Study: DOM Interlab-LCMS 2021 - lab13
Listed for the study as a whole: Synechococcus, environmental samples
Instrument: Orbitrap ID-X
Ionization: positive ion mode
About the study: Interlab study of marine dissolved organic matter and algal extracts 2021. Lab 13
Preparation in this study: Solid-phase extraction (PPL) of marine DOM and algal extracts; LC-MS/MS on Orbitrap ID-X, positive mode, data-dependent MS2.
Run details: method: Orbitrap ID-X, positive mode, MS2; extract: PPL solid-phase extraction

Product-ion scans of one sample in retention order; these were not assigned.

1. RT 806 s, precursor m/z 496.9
• [89.1,655]
• [105.1,199]
• [133.2,498]
• [149.2,131]
• [163.2,799]
• [163.3,80]
• [164.2,90]
• [173.5,71]
• [177.3,162]
• [283.5,1000]
• [284.5,125]
• [299.5,523]
• [300.5,137]
• [313.5,80]

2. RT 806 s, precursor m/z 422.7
• [69.1,128]
• [81.2,121]
• [89.1,107]
• [95.2,133]
• [109.2,165]
• [173.5,156]
• [195.3,149]
• [217.4,452]
• [235.4,609]
• [255.5,1000]
• [256.5,109]
• [267.5,337]
• [373.6,327]
• [422.7,491]

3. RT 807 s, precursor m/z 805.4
• [87.1,97]
• [89.1,694]
• [133.2,1000]
• [173.5,91]
• [177.3,295]
• [231.6,68]
• [327.5,72]
• [340.0,69]
• [359.6,77]
• [505.6,70]
• [571.1,68]
• [591.9,510]
• [592.9,237]
• [805.4,381]

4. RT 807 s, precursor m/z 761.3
• [87.1,71]
• [89.1,676]
• [130.2,87]
• [133.2,1000]
• [173.5,158]
• [173.5,322]
• [177.3,302]
• [178.3,61]
• [221.4,93]
• [394.7,59]
• [415.4,57]
• [547.9,868]
• [548.9,308]
• [761.3,768]

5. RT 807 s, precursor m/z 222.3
• [58.1,46]
• [74.0,45]
• [112.1,242]
• [130.1,57]
• [140.1,106]
• [146.8,44]
• [146.8,55]
• [158.1,45]
• [173.5,96]
• [182.6,51]
• [222.3,134]
• [222.3,1000]
• [222.4,75]
• [222.4,123]

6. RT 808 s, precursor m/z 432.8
• [97.2,234]
• [107.2,143]
• [125.2,369]
• [139.2,140]
• [157.3,130]
• [163.3,154]
• [181.3,123]
• [203.3,1000]
• [217.4,317]
• [231.4,212]
• [245.4,361]
• [259.4,527]
• [401.7,436]
• [415.7,117]

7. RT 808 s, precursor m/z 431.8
• [97.2,249]
• [107.2,125]
• [125.2,390]
• [153.2,121]
• [157.3,145]
• [163.3,156]
• [185.3,213]
• [203.3,1000]
• [217.4,186]
• [231.4,125]
• [245.4,199]
• [259.4,486]
• [401.7,375]
• [415.7,117]

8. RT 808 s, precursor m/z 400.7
• [69.1,320]
• [83.2,250]
• [95.2,322]
• [97.2,292]
• [109.2,297]
• [111.2,260]
• [123.2,364]
• [137.2,274]
• [155.3,457]
• [305.6,605]
• [333.6,1000]
• [351.6,338]
• [369.7,490]
• [400.7,249]

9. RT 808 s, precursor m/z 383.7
• [69.1,856]
• [81.2,449]
• [83.2,594]
• [95.2,629]
• [97.2,556]
• [109.2,776]
• [111.2,390]
• [121.2,379]
• [123.2,559]
• [137.2,475]
• [155.3,703]
• [305.6,778]
• [333.6,1000]
• [383.7,375]

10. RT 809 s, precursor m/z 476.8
• [73.1,59]
• [81.2,53]
• [95.2,60]
• [121.2,71]
• [163.2,49]
• [168.2,52]
• [173.5,123]
• [243.4,1000]
• [244.4,129]
• [271.5,59]
• [313.5,99]
• [317.5,142]
• [349.6,49]
• [383.7,75]

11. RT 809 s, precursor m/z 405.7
• [71.2,79]
• [81.2,105]
• [95.2,156]
• [121.2,80]
• [135.3,82]
• [149.2,147]
• [173.5,302]
• [195.3,105]
• [255.5,100]
• [291.5,102]
• [293.5,240]
• [325.5,1000]
• [357.6,266]
• [405.7,746]

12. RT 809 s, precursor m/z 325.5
• [69.1,478]
• [81.2,397]
• [91.1,322]
• [93.2,363]
• [95.2,580]
• [107.2,320]
• [109.2,288]
• [168.3,525]
• [173.5,1000]
• [284.6,662]
• [285.2,520]
• [293.5,608]
• [294.5,521]
• [325.5,670]
